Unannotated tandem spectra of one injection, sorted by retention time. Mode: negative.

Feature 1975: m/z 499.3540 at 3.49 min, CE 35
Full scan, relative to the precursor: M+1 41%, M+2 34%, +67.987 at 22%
80.938 [70] 89.021 [67] 104.970 [100] 152.034 [67] 186.018 [93] 196.783 [76] 294.991 [65] 434.447 [79]

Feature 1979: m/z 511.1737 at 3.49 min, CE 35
100.985 [9] 102.956 [18] 112.985 [11] 142.908 [9] 192.204 [8] 225.998 [11] 228.014 [18] 238.930 [13] 260.882 [12] 280.729 [8] 291.035 [9] 302.718 [9] 306.917 [12] 315.060 [19] 318.883 [10] 333.072 [100] 336.977 [10] 375.039 [9] 408.958 [8] 465.169 [83]

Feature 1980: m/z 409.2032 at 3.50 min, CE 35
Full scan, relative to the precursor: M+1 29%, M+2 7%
80.978 [9] 100.933 [12] 115.920 [14] 116.928 [37] 155.006 [9] 339.825 [10] 372.779 [10] 375.427 [11] 409.203 [100]

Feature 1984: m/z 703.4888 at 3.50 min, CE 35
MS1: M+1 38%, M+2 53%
92.016 [69] 104.851 [100] 109.117 [68] 183.104 [68] 214.900 [71] 242.814 [73] 289.804 [78] 311.793 [67] 323.928 [72] 453.421 [76]

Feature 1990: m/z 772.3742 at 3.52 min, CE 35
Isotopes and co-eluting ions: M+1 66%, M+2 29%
100.933 [61] 104.972 [21] 115.920 [33] 153.875 [21] 158.974 [60] 163.078 [19] 257.854 [25] 330.701 [25] 415.960 [26] 423.057 [26] 462.284 [66] 594.382 [100] 726.478 [66]

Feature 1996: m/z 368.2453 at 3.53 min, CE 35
78.109 [9] 80.878 [9] 133.134 [10] 179.018 [12] 181.034 [13] 183.050 [14] 199.045 [38] 224.076 [58] 236.040 [13] 268.065 [16] 296.097 [55] 312.262 [9] 324.092 [100]

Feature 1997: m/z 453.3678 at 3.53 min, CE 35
82.085 [6] 112.985 [100] 172.827 [6] 180.912 [26] 180.920 [6] 180.972 [19] 190.202 [6] 234.138 [5] 248.899 [43] 248.959 [41] 305.102 [6] 316.886 [22] 390.788 [6] 407.361 [7]

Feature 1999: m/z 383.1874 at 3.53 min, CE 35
68.907 [11] 84.009 [16] 116.928 [42] 178.948 [14] 210.958 [12] 383.188 [100]

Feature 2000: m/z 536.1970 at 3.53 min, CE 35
76.018 [26] 104.968 [24] 104.982 [32] 225.999 [47] 245.214 [26] 281.884 [27] 338.287 [27] 358.095 [100] 434.739 [27] 490.192 [96]

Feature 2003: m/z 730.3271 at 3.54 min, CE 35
91.019 [6] 91.022 [24] 92.022 [8] 94.909 [6] 100.934 [18] 115.921 [8] 120.999 [6] 149.010 [27] 158.975 [9] 165.041 [100] 166.041 [16] 203.081 [6] 223.029 [28] 224.028 [8] 239.060 [10] 283.262 [6] 298.366 [6] 365.777 [6] 462.288 [30] 552.339 [32] 594.386 [21] 684.437 [31]

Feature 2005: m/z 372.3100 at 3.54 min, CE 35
65.898 [48] 108.045 [100] 142.107 [58] 260.873 [71]

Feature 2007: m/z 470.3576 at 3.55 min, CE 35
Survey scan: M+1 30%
103.109 [49] 108.867 [53] 129.975 [100] 146.096 [79] 214.138 [58] 251.282 [57] 308.754 [59] 340.858 [65]

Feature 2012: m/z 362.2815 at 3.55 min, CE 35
61.988 [100] 80.049 [22] 154.101 [25] 191.021 [27] 290.052 [26] 313.250 [23]

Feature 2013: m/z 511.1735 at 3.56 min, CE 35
92.084 [14] 102.956 [46] 110.979 [13] 111.103 [13] 112.985 [18] 139.039 [14] 146.931 [16] 174.095 [14] 232.975 [14] 238.871 [19] 238.931 [16] 315.061 [20] 333.072 [100] 412.311 [14] 456.714 [13] 465.169 [73] 470.471 [15] 472.849 [17]

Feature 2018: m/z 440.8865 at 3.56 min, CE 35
87.394 [9] 88.282 [9] 102.926 [12] 121.321 [9] 138.662 [11] 173.406 [100] 174.955 [25] 195.384 [9] 210.495 [10] 224.646 [8] 234.335 [9] 265.680 [9] 304.912 [35]

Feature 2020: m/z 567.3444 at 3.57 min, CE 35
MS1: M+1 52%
100.933 [100] 115.920 [58] 142.998 [35] 147.843 [33] 158.975 [96] 241.088 [37] 286.936 [30] 368.337 [34] 385.429 [35] 419.087 [36] 424.676 [37]

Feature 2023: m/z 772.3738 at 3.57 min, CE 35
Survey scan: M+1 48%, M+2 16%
96.882 [16] 100.933 [56] 104.923 [18] 129.065 [19] 158.975 [77] 163.006 [24] 169.872 [25] 253.924 [29] 319.749 [29] 330.762 [32] 434.930 [32] 462.285 [100] 594.381 [84] 726.475 [51]

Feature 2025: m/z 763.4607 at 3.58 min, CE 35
205.790 [5] 216.042 [5] 311.149 [25] 320.156 [5] 372.042 [5] 381.227 [100] 627.519 [18] 646.197 [4] 717.568 [10]

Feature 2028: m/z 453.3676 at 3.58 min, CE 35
112.985 [100] 115.022 [7] 129.003 [8] 180.912 [25] 180.972 [20] 226.848 [7] 234.976 [7] 248.899 [32] 248.959 [36] 316.886 [17] 341.051 [8] 407.361 [16]

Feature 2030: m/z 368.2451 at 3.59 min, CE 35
61.073 [14] 124.075 [16] 126.967 [16] 156.998 [23] 179.019 [19] 183.051 [15] 199.044 [36] 224.076 [64] 252.109 [16] 268.066 [21] 296.096 [56] 324.092 [100]

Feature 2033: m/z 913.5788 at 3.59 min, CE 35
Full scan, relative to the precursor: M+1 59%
104.924 [3] 104.928 [4] 118.018 [4] 157.016 [5] 158.021 [5] 177.830 [4] 257.154 [18] 341.022 [6] 605.379 [9] 797.594 [7] 853.822 [7] 913.580 [100]

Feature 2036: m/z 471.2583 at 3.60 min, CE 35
79.036 [22] 89.024 [100] 92.962 [32] 128.037 [21] 160.125 [22] 343.695 [25]

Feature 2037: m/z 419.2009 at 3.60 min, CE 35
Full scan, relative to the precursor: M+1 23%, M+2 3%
68.890 [23] 89.024 [100] 99.138 [21] 148.956 [74] 149.959 [23] 179.800 [23] 195.007 [25] 197.187 [23] 217.121 [26] 255.093 [23] 304.079 [25] 307.206 [26] 355.187 [23] 366.190 [23] 385.161 [27] 402.333 [24]

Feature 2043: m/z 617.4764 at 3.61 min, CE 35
105.025 [13] 161.168 [13] 281.247 [17] 314.670 [13] 316.678 [13] 376.239 [19] 457.429 [14] 480.295 [33] 481.298 [100] 566.184 [14] 571.348 [73]

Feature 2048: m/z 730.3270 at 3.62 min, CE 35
100.933 [29] 104.962 [20] 106.075 [20] 119.153 [23] 123.038 [24] 154.080 [22] 158.976 [42] 165.040 [23] 169.133 [24] 256.150 [22] 318.793 [25] 462.288 [86] 539.320 [24] 552.339 [74] 594.385 [54] 684.435 [100]

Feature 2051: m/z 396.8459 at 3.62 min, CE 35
222.065 [25] 260.872 [100] 288.190 [30] 328.861 [29]

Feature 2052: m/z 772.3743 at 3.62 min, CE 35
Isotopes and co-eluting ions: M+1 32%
95.122 [13] 100.098 [14] 100.933 [46] 115.920 [35] 125.096 [18] 149.871 [24] 158.974 [85] 183.228 [24] 200.941 [23] 462.285 [71] 594.381 [100] 631.580 [29] 725.178 [27] 726.477 [64] 751.940 [31]

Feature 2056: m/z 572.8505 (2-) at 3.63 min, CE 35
122.355 [12] 124.504 [7] 125.361 [12] 147.590 [9] 152.383 [9] 164.926 [17] 173.399 [24] 173.408 [100] 174.955 [12] 191.262 [10] 227.991 [10] 239.591 [11] 243.584 [12] 263.899 [13] 526.339 [17]

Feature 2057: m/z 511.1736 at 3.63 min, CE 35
83.097 [20] 87.953 [18] 102.956 [57] 104.907 [20] 113.096 [18] 190.842 [19] 191.101 [20] 225.999 [29] 238.869 [23] 238.930 [35] 309.256 [20] 315.061 [48] 333.072 [100] 465.169 [81] 467.084 [21] 481.123 [20]

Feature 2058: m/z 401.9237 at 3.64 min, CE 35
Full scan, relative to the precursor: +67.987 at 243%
97.067 [36] 104.903 [39] 113.009 [36] 129.975 [100] 138.036 [35] 147.814 [38] 147.919 [35] 170.877 [41] 203.093 [33] 212.243 [37] 335.704 [41]

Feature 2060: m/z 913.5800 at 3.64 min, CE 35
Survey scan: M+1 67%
151.915 [2] 257.153 [26] 274.076 [2] 277.179 [6] 358.279 [2] 397.050 [2] 439.201 [2] 516.543 [2] 605.383 [9] 680.736 [2] 686.106 [2] 913.580 [100]

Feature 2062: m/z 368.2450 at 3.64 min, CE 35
74.036 [12] 183.050 [15] 199.044 [30] 224.076 [61] 227.959 [15] 233.931 [12] 287.923 [12] 296.097 [63] 324.092 [100]

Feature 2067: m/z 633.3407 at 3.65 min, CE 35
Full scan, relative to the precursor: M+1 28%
119.939 [72] 188.083 [72] 221.257 [80] 341.969 [100] 556.905 [80]

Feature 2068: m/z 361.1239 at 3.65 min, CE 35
61.015 [10] 61.988 [100] 78.978 [9] 102.934 [8] 107.996 [9] 153.803 [11] 167.098 [9] 197.182 [10]

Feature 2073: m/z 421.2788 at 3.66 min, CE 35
85.046 [24] 89.024 [100] 97.074 [28] 148.956 [36] 357.282 [60] 398.380 [28]

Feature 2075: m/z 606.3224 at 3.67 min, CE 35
97.958 [56] 100.933 [52] 115.920 [93] 129.860 [49] 158.975 [100] 199.868 [48] 234.152 [46] 289.961 [49] 293.890 [49] 492.259 [49]

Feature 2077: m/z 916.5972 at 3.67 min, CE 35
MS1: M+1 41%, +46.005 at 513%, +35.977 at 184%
102.059 [9] 102.920 [7] 112.985 [8] 119.009 [8] 141.102 [9] 142.943 [9] 168.975 [9] 226.012 [13] 607.400 [17] 724.108 [13] 737.811 [17] 916.597 [100]

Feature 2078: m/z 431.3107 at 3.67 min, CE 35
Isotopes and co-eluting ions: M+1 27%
65.932 [54] 98.037 [46] 158.978 [100] 312.303 [45]

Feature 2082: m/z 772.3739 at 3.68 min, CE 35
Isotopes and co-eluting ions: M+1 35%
88.922 [24] 100.933 [60] 115.920 [39] 141.995 [51] 158.974 [98] 225.982 [37] 366.792 [40] 462.283 [82] 475.317 [39] 530.872 [45] 581.929 [41] 594.381 [100] 600.408 [39] 726.483 [56]

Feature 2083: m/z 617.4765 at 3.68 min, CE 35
231.840 [12] 235.961 [10] 265.140 [11] 281.247 [22] 438.409 [12] 480.296 [23] 481.298 [100] 547.392 [11] 571.347 [56] 617.476 [13]

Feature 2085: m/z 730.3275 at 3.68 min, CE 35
100.934 [52] 101.989 [21] 115.064 [19] 158.976 [41] 296.095 [23] 330.987 [23] 447.313 [19] 462.288 [76] 541.774 [21] 552.337 [82] 568.733 [20] 575.086 [21] 594.384 [91] 684.435 [100]

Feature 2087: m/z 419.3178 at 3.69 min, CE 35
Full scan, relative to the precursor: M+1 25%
89.024 [100] 131.014 [25] 134.890 [29] 148.956 [54] 151.865 [27] 215.781 [24] 284.929 [25] 326.908 [26] 357.260 [26] 357.282 [53] 374.813 [27]

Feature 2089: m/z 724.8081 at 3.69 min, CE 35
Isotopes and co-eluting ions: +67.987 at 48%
92.115 [72] 105.000 [86] 112.986 [82] 165.921 [86] 212.773 [65] 248.899 [89] 250.120 [76] 316.886 [93] 370.140 [82] 452.866 [100]

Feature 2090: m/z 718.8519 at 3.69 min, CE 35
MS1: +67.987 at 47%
174.956 [100] 218.118 [33] 310.870 [39] 354.244 [34] 371.046 [33]

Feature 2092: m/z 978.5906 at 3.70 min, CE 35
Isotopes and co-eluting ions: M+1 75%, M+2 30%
97.971 [46] 104.946 [82] 230.214 [78] 253.118 [74] 383.319 [88] 506.450 [91] 560.088 [86] 951.828 [100]

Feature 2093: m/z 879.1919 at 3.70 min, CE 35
91.022 [31] 93.911 [32] 94.870 [33] 114.872 [41] 116.134 [36] 119.882 [48] 151.922 [57] 182.918 [53] 223.027 [100] 380.938 [74] 399.222 [80] 455.151 [63] 457.264 [62] 489.219 [67] 531.433 [71] 649.431 [73] 728.681 [71] 742.612 [96] 847.299 [69]

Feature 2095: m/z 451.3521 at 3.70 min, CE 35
116.158 [14] 133.015 [14] 141.103 [73] 405.347 [100]

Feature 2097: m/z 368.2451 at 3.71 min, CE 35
70.023 [16] 73.922 [12] 76.009 [13] 94.880 [13] 96.071 [13] 104.971 [13] 105.944 [17] 139.870 [17] 181.181 [13] 199.044 [40] 214.829 [15] 224.076 [44] 251.998 [18] 266.015 [14] 268.066 [28] 296.097 [54] 324.092 [100]

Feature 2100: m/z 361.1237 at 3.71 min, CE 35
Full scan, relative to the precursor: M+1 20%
61.988 [100] 106.921 [7] 130.169 [8] 298.269 [8]

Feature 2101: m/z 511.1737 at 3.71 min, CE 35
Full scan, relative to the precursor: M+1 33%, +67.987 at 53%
89.105 [19] 98.908 [17] 102.956 [42] 112.985 [25] 147.952 [17] 206.251 [18] 229.812 [18] 238.931 [26] 260.882 [28] 261.011 [17] 306.918 [27] 311.731 [20] 315.060 [21] 333.072 [100] 415.817 [18] 465.169 [89]

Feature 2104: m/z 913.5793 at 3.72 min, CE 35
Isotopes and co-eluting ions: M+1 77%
93.995 [3] 104.883 [4] 117.030 [5] 195.929 [6] 257.153 [16] 273.867 [5] 314.662 [6] 470.930 [6] 581.730 [7] 605.383 [14] 625.833 [6] 659.524 [6] 913.580 [100]

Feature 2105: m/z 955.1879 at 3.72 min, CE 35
96.880 [23] 114.996 [33] 124.005 [35] 125.835 [35] 152.999 [41] 181.880 [42] 189.007 [42] 242.805 [57] 284.172 [56] 413.995 [55] 452.400 [51] 454.672 [49] 556.701 [49] 633.166 [52] 788.864 [54] 916.598 [100] 943.787 [52]

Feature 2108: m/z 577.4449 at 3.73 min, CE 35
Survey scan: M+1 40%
112.984 [8] 146.030 [9] 152.908 [9] 162.104 [17] 174.955 [16] 191.080 [9] 211.897 [9] 219.174 [100] 222.261 [9] 266.189 [9] 304.913 [20] 317.053 [10] 533.456 [58] 577.446 [29]

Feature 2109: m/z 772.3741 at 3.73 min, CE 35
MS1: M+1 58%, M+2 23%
99.931 [34] 100.933 [100] 102.965 [41] 104.947 [42] 128.055 [39] 135.155 [41]

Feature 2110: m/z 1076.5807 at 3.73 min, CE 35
103.499 [7] 107.336 [6] 114.207 [8] 144.279 [9] 146.419 [8] 147.121 [13] 165.327 [10] 173.401 [97] 173.411 [100] 173.440 [10] 186.613 [10] 790.471 [11]

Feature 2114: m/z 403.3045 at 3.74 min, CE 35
104.963 [90] 119.965 [100] 231.763 [98] 243.748 [94] 254.975 [98]

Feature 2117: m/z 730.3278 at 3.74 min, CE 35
100.933 [33] 115.921 [27] 158.976 [36] 207.921 [21] 462.288 [63] 552.338 [97] 591.944 [23] 594.386 [84] 684.437 [100] 688.835 [25]

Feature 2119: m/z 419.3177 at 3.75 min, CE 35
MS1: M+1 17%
89.024 [100] 148.956 [37] 180.017 [25] 357.282 [52] 375.274 [57]

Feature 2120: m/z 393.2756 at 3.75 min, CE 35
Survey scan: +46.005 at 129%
87.923 [100] 104.143 [82] 194.160 [96] 274.318 [87] 325.185 [95] 337.113 [95]

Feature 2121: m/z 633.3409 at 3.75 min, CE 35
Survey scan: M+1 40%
102.902 [74] 196.069 [89] 218.943 [85] 374.916 [100]

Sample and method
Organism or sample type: Homo sapiens
MS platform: Obitrap ID-X Tribrid
Study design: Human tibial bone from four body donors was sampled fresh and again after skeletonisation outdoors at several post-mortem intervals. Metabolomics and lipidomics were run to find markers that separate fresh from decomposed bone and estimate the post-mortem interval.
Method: HILIC, negative ESI, metabolomics
Clinical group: deceased body donor
Decomposition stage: Fresh
Time: 2-10 days (fresh, pre-placement)
Material: tibial bone
Dataset: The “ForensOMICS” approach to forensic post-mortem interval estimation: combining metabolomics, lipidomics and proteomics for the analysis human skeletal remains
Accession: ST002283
